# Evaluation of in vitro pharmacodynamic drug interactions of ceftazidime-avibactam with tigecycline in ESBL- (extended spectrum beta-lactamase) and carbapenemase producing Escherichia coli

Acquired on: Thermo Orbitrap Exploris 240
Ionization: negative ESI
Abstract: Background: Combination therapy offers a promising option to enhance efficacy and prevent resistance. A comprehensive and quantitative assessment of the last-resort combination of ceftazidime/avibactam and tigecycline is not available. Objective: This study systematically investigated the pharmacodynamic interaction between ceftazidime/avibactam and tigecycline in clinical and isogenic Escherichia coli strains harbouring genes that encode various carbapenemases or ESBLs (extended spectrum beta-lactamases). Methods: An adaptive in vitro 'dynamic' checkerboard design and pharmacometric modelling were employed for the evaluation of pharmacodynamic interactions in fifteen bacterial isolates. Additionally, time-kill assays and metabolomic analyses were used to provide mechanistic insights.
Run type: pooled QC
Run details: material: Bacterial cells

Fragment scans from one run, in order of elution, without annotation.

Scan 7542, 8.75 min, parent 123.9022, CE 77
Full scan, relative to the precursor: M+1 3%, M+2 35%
++++ 50-100%: m/z 123.903
++ 5-20%: m/z 44.481; 65.231; 86.032; 88.264; 91.464; 92.155; 120.350

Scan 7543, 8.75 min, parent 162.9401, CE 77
++++ 50-100%: m/z 61.988
+++ 20-50%: m/z 85.632
++ 5-20%: m/z 43.041; 127.847

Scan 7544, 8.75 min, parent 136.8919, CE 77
++++ 50-100%: m/z 136.892
++ 5-20%: m/z 93.046; 99.926

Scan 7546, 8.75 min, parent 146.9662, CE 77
++++ 50-100%: m/z 61.988

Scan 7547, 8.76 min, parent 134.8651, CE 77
++++ 50-100%: m/z 134.866
+++ 20-50%: m/z 99.926
++ 5-20%: m/z 92.025
+ 0-5%: m/z 79.963

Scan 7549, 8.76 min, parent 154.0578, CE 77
++++ 50-100%: m/z 48.000
++ 5-20%: m/z 81.107

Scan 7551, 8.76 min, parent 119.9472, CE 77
++++ 50-100%: m/z 61.989
++ 5-20%: m/z 50.941; 62.129

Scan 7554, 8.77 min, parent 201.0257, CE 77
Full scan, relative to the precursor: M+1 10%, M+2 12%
++++ 50-100%: m/z 59.014
++ 5-20%: m/z 157.036; 201.026

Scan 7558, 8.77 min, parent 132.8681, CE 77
++++ 50-100%: m/z 132.868
+ 0-5%: m/z 43.835; 51.557; 54.265

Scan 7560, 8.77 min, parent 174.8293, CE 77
++++ 50-100%: m/z 42.838; 61.801; 63.296; 73.349

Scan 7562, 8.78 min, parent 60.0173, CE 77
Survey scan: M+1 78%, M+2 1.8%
++++ 50-100%: m/z 60.017

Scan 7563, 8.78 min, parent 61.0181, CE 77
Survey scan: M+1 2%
++++ 50-100%: m/z 61.018

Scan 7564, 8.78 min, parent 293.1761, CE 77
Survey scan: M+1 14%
++++ 50-100%: m/z 221.155; 236.106
+++ 20-50%: m/z 220.148
++ 5-20%: m/z 130.060; 274.881

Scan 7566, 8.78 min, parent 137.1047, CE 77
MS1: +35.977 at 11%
++++ 50-100%: m/z 137.105
++ 5-20%: m/z 100.212

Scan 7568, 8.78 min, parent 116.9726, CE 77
++++ 50-100%: m/z 73.030
++ 5-20%: m/z 59.014; 99.009; 99.926

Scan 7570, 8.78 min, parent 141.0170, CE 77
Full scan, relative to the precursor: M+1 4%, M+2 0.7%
++++ 50-100%: m/z 59.014

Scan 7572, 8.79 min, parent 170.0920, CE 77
++++ 50-100%: m/z 153.065; 170.092
+++ 20-50%: m/z 72.009
++ 5-20%: m/z 83.976; 151.974

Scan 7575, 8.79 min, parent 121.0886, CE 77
++++ 50-100%: m/z 121.089
++ 5-20%: m/z 78.967

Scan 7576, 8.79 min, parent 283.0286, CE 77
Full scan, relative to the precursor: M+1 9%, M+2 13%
++++ 50-100%: m/z 59.014; 201.026
++ 5-20%: m/z 157.035

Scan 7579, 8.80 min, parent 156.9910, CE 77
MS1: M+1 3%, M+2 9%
++++ 50-100%: m/z 59.014

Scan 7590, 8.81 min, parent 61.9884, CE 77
++++ 50-100%: m/z 61.988
++ 5-20%: m/z 45.993

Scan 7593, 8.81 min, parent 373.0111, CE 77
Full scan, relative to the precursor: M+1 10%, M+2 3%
++++ 50-100%: m/z 59.014; 127.001; 141.017

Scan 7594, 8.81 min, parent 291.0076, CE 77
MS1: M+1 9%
++++ 50-100%: m/z 59.014
+++ 20-50%: m/z 127.002; 141.017

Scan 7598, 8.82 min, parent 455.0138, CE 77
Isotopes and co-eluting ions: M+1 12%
++++ 50-100%: m/z 59.014; 127.002; 141.017

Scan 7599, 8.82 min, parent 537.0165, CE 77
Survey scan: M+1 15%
++++ 50-100%: m/z 59.014; 127.001; 141.017
++ 5-20%: m/z 209.005; 223.021

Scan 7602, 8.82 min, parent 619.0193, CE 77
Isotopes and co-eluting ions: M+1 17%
++++ 50-100%: m/z 127.001; 141.017
++ 5-20%: m/z 209.005; 223.020

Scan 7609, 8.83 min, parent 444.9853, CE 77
++++ 50-100%: m/z 116.973
+++ 20-50%: m/z 59.014
++ 5-20%: m/z 141.017

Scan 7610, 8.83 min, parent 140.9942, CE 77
++++ 50-100%: m/z 59.014

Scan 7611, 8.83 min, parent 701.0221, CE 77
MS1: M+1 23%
++++ 50-100%: m/z 127.001; 141.017
++ 5-20%: m/z 209.005; 223.020
+ 0-5%: m/z 291.008

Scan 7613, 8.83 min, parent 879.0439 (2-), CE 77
++++ 50-100%: m/z 223.020; 305.023
+++ 20-50%: m/z 387.026

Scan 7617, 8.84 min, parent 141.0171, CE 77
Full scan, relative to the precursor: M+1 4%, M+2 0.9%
++++ 50-100%: m/z 59.014

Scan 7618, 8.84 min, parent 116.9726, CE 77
++++ 50-100%: m/z 59.014
+++ 20-50%: m/z 73.030
++ 5-20%: m/z 99.926

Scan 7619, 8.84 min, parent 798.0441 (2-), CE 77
++++ 50-100%: m/z 223.020; 305.023; 306.026
+++ 20-50%: m/z 224.023
++ 5-20%: m/z 387.026; 388.030
+ 0-5%: m/z 222.993; 304.978

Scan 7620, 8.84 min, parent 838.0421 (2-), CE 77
++++ 50-100%: m/z 223.021; 305.023
+++ 20-50%: m/z 387.028
++ 5-20%: m/z 1172.399

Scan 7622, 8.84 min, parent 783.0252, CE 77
++++ 50-100%: m/z 141.017
+++ 20-50%: m/z 127.001
++ 5-20%: m/z 209.004; 223.020; 291.007; 305.023

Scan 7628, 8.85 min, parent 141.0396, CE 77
++++ 50-100%: m/z 59.014

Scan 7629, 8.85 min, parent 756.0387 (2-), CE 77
++++ 50-100%: m/z 269.023; 772.444; 1510.530

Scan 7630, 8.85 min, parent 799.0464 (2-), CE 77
++++ 50-100%: m/z 223.021; 305.023; 307.028
+++ 20-50%: m/z 224.025; 225.026; 306.027
++ 5-20%: m/z 247.594; 561.388; 1329.846

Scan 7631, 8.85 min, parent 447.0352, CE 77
++++ 50-100%: m/z 59.014; 118.970; 201.026
++ 5-20%: m/z 141.017

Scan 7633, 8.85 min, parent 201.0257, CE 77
++++ 50-100%: m/z 59.014
++ 5-20%: m/z 157.036
+ 0-5%: m/z 201.025

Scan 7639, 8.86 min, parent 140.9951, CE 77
++++ 50-100%: m/z 59.014

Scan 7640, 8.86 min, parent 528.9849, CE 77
++++ 50-100%: m/z 118.970; 201.026
+++ 20-50%: m/z 59.014; 141.017
++ 5-20%: m/z 116.972; 191.945; 351.198; 494.676

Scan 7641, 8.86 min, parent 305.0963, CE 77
++++ 50-100%: m/z 59.014; 141.017

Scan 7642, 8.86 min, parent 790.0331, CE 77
++++ 50-100%: m/z 113.021; 141.002; 141.017; 480.731; 573.406; 625.769

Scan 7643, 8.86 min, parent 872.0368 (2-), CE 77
++++ 50-100%: m/z 181.776; 215.678; 223.021; 291.005; 305.026; 316.070; 530.373; 591.843; 1207.990

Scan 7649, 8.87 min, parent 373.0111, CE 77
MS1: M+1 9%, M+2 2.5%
++++ 50-100%: m/z 59.014; 127.001; 141.017

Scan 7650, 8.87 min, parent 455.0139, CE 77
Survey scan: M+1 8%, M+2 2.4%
++++ 50-100%: m/z 59.014; 127.002; 141.017

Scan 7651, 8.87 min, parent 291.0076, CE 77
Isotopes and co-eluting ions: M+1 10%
++++ 50-100%: m/z 59.014
+++ 20-50%: m/z 127.001; 141.017

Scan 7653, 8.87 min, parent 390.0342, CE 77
++++ 50-100%: m/z 59.014
+++ 20-50%: m/z 61.018; 61.989; 141.017; 142.021; 143.022; 144.025
++ 5-20%: m/z 60.017; 150.135; 242.879; 349.895

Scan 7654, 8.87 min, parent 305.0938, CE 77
++++ 50-100%: m/z 59.014; 141.017

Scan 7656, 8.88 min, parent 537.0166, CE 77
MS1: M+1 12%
++++ 50-100%: m/z 59.014; 127.001; 141.017
++ 5-20%: m/z 209.005; 223.021

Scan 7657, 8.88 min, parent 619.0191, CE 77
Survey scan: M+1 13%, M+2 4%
++++ 50-100%: m/z 127.001; 141.017
++ 5-20%: m/z 209.005; 223.020

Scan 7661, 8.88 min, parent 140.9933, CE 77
++++ 50-100%: m/z 59.014

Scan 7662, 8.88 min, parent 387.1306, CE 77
++++ 50-100%: m/z 59.014; 141.017

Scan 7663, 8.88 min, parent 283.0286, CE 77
++++ 50-100%: m/z 59.014
+++ 20-50%: m/z 201.026
++ 5-20%: m/z 93.039; 118.969; 131.942; 157.036; 158.013; 214.081

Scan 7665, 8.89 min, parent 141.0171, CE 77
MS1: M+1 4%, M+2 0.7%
++++ 50-100%: m/z 59.014

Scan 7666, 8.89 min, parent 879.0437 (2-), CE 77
++++ 50-100%: m/z 223.020; 305.023
+++ 20-50%: m/z 387.026

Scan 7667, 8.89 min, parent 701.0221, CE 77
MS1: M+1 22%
++++ 50-100%: m/z 141.017
+++ 20-50%: m/z 127.001
++ 5-20%: m/z 209.005; 223.020; 291.007; 305.023

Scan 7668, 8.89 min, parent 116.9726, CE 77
++++ 50-100%: m/z 59.014; 73.030

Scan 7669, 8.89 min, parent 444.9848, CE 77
++++ 50-100%: m/z 116.973
+++ 20-50%: m/z 59.014
++ 5-20%: m/z 141.017

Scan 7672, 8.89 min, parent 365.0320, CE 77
++++ 50-100%: m/z 59.014; 118.970; 201.025
++ 5-20%: m/z 56.895; 82.925; 134.902; 151.870; 157.036; 206.863

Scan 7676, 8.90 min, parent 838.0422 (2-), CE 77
++++ 50-100%: m/z 223.020; 305.023
+++ 20-50%: m/z 387.025

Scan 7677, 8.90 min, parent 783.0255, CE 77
++++ 50-100%: m/z 141.017
+++ 20-50%: m/z 127.001
++ 5-20%: m/z 209.004; 223.020; 291.008; 305.024

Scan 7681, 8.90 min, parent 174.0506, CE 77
++++ 50-100%: m/z 92.048
++ 5-20%: m/z 59.014

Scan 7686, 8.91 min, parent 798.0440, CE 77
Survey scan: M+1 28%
++++ 50-100%: m/z 141.017
+++ 20-50%: m/z 142.020
++ 5-20%: m/z 223.020; 305.023
+ 0-5%: m/z 224.023; 306.027

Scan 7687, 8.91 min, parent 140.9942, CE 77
++++ 50-100%: m/z 59.014

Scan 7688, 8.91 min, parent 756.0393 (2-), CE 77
++++ 50-100%: m/z 238.663; 923.892

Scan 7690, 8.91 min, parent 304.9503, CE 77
++++ 50-100%: m/z 59.014; 141.017

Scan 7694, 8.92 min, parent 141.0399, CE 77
++++ 50-100%: m/z 59.014

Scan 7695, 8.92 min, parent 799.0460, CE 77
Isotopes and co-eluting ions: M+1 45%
++++ 50-100%: m/z 141.017
++ 5-20%: m/z 142.020; 143.021; 223.021; 305.022
+ 0-5%: m/z 225.025

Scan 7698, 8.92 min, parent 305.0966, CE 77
++++ 50-100%: m/z 59.014
+++ 20-50%: m/z 141.017

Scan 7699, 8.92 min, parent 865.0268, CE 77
++++ 50-100%: m/z 141.017
+++ 20-50%: m/z 127.002
++ 5-20%: m/z 209.005; 223.021; 291.009; 305.024

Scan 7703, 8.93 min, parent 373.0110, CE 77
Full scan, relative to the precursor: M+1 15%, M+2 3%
++++ 50-100%: m/z 59.014; 127.001; 141.017

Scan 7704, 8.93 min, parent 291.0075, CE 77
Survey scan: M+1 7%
++++ 50-100%: m/z 59.014
+++ 20-50%: m/z 127.002; 141.017
